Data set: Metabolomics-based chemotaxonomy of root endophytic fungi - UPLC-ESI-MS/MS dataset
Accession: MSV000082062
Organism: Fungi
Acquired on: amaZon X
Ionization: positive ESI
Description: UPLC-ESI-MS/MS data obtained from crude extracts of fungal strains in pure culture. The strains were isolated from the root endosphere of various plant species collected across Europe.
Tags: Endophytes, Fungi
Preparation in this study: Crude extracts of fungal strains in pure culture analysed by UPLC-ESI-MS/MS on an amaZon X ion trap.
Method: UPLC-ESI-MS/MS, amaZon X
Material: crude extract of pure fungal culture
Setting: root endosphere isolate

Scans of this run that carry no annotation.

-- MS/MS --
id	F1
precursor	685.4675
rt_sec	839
270.8975 [36] / 359.0121 [72] / 403.0068 [43]
404.0540 [39] / 428.8853 [38] / 473.2096 [73]
513.2144 [45] / 527.0488 [49] / 640.2875 [100]
648.4150 [46] / 650.3919 [49] / 666.6824 [77]
669.3931 [76] / 683.4203 [88]

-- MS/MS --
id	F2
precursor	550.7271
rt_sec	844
264.1003 [12] / 298.2527 [100] / 299.2173 [23]
321.1780 [13] / 327.1781 [8] / 342.9109 [15]
392.8437 [10] / 393.0837 [8] / 462.1693 [28]
493.1168 [18] / 503.1360 [13] / 506.2583 [14]
532.2878 [13] / 533.6796 [10]

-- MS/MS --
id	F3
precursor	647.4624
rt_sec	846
263.0160 [9] / 285.0240 [7] / 418.9814 [67]
420.0281 [15] / 441.1513 [9] / 459.0863 [7]
513.2169 [100] / 514.2059 [28] / 519.1613 [6]
625.3243 [17] / 626.3439 [27] / 627.1154 [9]
627.3208 [11] / 641.5143 [12]

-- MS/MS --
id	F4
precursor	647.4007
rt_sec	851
284.9279 [5] / 347.0364 [3] / 384.9738 [3]
419.0002 [10] / 460.1472 [3] / 494.9630 [4]
513.1401 [13] / 514.1752 [4] / 519.0266 [3]
609.2407 [3] / 617.3655 [3] / 628.6674 [5]
645.4254 [100] / 645.7300 [5]

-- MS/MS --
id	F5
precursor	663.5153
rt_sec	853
269.0839 [15] / 336.0763 [30] / 354.0583 [17]
405.0348 [28] / 406.1375 [17] / 489.2098 [24]
495.1269 [39] / 496.1439 [37] / 544.3969 [15]
551.2259 [61] / 552.2375 [38] / 607.2795 [100]
608.2504 [30] / 643.8763 [18]

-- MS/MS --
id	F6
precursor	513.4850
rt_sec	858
228.1470 [19] / 270.0531 [16] / 326.9944 [100]
359.8970 [19] / 412.9904 [17] / 429.0020 [23]
449.2206 [32] / 467.1783 [18] / 469.1468 [21]
494.7081 [18] / 495.1846 [44] / 496.1400 [37]
498.3962 [38] / 511.5218 [15]

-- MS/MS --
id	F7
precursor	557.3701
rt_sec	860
253.9970 [25] / 283.1024 [45] / 371.0576 [100]
377.0220 [32] / 397.9916 [28] / 430.9998 [56]
456.0714 [29] / 499.0856 [46] / 520.0219 [33]
538.1990 [30] / 538.5225 [59] / 539.0258 [40]
539.2893 [44] / 540.8840 [32]

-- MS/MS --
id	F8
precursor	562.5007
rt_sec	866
419.0519 [15] / 420.0312 [9] / 460.9769 [2]
474.7174 [6] / 475.1205 [100] / 476.1270 [33]
516.5518 [3] / 517.1368 [56] / 517.4614 [9]
517.7603 [15] / 518.1327 [8] / 518.4366 [4]

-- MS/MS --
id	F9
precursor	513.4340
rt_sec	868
228.8343 [18] / 257.0849 [17] / 278.8656 [12]
283.0995 [15] / 327.0065 [100] / 386.2716 [11]
429.7094 [13] / 431.1251 [24] / 448.4269 [16]
465.4633 [20] / 494.5529 [13] / 495.1162 [18]
495.9820 [11] / 496.2242 [15]

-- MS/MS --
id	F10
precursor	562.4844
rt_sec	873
227.1155 [19] / 305.9906 [21] / 392.9562 [29]
471.1162 [27] / 474.8252 [25] / 475.0730 [100]
476.1179 [41] / 515.1201 [28] / 516.1785 [45]
517.0744 [68] / 517.3397 [18] / 517.5543 [17]
518.4972 [24] / 532.6426 [25]

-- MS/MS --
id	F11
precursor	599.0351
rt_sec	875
205.9907 [35] / 256.9593 [87] / 301.0843 [37]
415.0442 [92] / 447.1468 [46] / 450.9911 [35]
476.2019 [58] / 529.3032 [35] / 540.2094 [34]
578.6160 [37] / 579.0836 [36] / 580.3572 [81]
581.2979 [47] / 582.4108 [100]

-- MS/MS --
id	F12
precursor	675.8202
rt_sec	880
284.9342 [4] / 335.9719 [8] / 348.9904 [3]
389.0073 [73] / 389.9162 [4] / 401.0531 [5]
418.9813 [47] / 497.0870 [4] / 541.2109 [100]
542.2601 [27] / 601.3032 [4] / 645.2934 [11]
657.3807 [35] / 658.3444 [21]

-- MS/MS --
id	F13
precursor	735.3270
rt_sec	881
385.1893 [17] / 386.1123 [10] / 501.2264 [62]
502.2257 [34] / 517.1315 [6] / 518.3218 [5]
519.1853 [54] / 520.0786 [8] / 520.3767 [10]
521.1569 [6] / 652.9268 [15] / 653.3154 [100]
653.8841 [9] / 654.3491 [47]

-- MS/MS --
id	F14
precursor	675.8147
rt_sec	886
311.2719 [18] / 349.8583 [15] / 388.9627 [63]
389.9868 [23] / 419.0778 [100] / 463.1177 [29]
503.1708 [14] / 541.2178 [100] / 542.1911 [22]
555.2944 [23] / 563.1436 [18] / 563.3408 [16]
656.4895 [17] / 657.4001 [38]

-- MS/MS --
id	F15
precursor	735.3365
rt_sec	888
386.2292 [8] / 466.1444 [10] / 496.1368 [15]
501.1967 [33] / 502.1694 [43] / 503.3104 [11]
519.3194 [9] / 520.2190 [38] / 653.3597 [24]
653.9130 [21] / 654.3038 [100] / 654.6993 [8]
655.2488 [19] / 733.8037 [12]

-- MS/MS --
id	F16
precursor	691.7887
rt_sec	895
310.1449 [100] / 310.2966 [38] / 352.0217 [41]
409.1786 [36] / 473.1780 [33] / 549.6154 [81]
563.1781 [37] / 577.2175 [69] / 587.3289 [40]
634.2557 [34] / 669.3342 [58] / 673.3350 [46]
686.4288 [40] / 689.3660 [45]

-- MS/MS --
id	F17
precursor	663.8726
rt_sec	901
495.1547 [31] / 496.1783 [13] / 551.2533 [89]
552.2186 [33] / 607.3024 [100] / 608.3170 [26]

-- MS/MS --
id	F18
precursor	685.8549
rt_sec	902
384.9268 [19] / 428.9800 [7] / 629.2387 [19]
640.1841 [100] / 667.4533 [69]

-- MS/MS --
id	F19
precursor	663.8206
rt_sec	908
495.1733 [33] / 496.1440 [22] / 551.2617 [89]
552.1943 [32] / 552.7786 [2] / 607.3174 [100]
608.3041 [24]

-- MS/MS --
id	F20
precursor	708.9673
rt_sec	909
551.3044 [6] / 552.3566 [6] / 607.3666 [43]
608.3472 [22] / 663.4131 [100] / 663.6454 [14]
664.3514 [36]

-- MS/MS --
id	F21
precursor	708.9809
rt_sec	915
551.2445 [4] / 552.2268 [5] / 607.3441 [41]
608.3257 [20] / 641.5393 [4] / 663.4168 [100]
663.8729 [3] / 664.3518 [40]

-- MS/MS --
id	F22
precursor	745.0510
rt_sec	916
601.3394 [4] / 607.3125 [8] / 608.3813 [5]
663.3710 [100] / 664.0377 [3] / 664.4150 [38]
665.4103 [17] / 666.3260 [2] / 675.3258 [3]

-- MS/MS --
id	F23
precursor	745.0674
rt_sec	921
351.0529 [6] / 387.1777 [3] / 601.6052 [4]
607.3010 [14] / 608.2102 [10] / 608.3853 [3]
609.6172 [4] / 628.5228 [5] / 662.9948 [5]
663.4164 [100] / 664.3802 [68] / 665.4059 [19]
699.5218 [3] / 709.3663 [3]

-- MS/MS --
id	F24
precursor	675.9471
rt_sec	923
233.0465 [35] / 281.0991 [50] / 285.1791 [33]
329.8358 [37] / 350.0719 [45] / 377.1467 [37]
418.9787 [47] / 421.0602 [39] / 541.1927 [97]
549.1602 [80] / 563.3147 [100] / 605.3671 [44]
617.4283 [35] / 657.2535 [56]

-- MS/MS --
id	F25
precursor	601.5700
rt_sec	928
283.0700 [11] / 349.0285 [100] / 349.9947 [17]
414.9465 [26] / 416.0703 [18] / 442.9296 [12]
459.0952 [24] / 531.1745 [11] / 538.6480 [12]
542.0538 [19] / 545.1621 [14] / 546.2173 [10]
547.2266 [10] / 582.2430 [8]

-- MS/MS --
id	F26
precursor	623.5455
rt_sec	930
227.0841 [12] / 277.0628 [16] / 404.8969 [14]
421.2420 [17] / 463.2512 [54] / 519.3090 [100]
529.1478 [12] / 529.3807 [11] / 546.0231 [12]
547.3635 [43] / 578.1467 [12] / 604.2810 [22]
621.3428 [31] / 621.6272 [13]

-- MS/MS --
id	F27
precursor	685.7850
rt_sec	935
196.0536 [58] / 307.0458 [45] / 308.9591 [29]
404.9505 [43] / 413.0625 [39] / 413.9459 [55]
517.3090 [42] / 546.1890 [41] / 597.1170 [26]
625.5350 [30] / 628.0847 [36] / 640.2941 [100]
668.4294 [100] / 669.3812 [43]

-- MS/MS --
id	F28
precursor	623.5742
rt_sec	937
235.0842 [23] / 337.0219 [34] / 367.2139 [56]
419.0532 [43] / 519.2378 [36] / 539.0221 [37]
547.2875 [37] / 547.4619 [36] / 553.3280 [29]
591.3342 [23] / 594.3701 [31] / 605.3765 [44]
621.4396 [100] / 621.6792 [43]

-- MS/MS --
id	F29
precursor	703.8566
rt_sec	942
284.9509 [25] / 388.9550 [78] / 390.0438 [17]
407.1720 [17] / 419.0670 [32] / 443.0846 [14]
503.1084 [14] / 517.8994 [15] / 569.2522 [100]
684.2212 [36] / 685.2770 [21] / 685.5006 [26]
686.4773 [20] / 701.5036 [25]

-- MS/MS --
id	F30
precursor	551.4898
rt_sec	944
246.1780 [52] / 275.0222 [100] / 296.2026 [75]
297.1468 [42] / 298.1705 [71] / 298.3389 [63]
299.3346 [39] / 344.0218 [42] / 392.9282 [54]
463.3312 [97] / 474.1783 [40] / 491.1352 [49]
531.3795 [50] / 549.0246 [41]
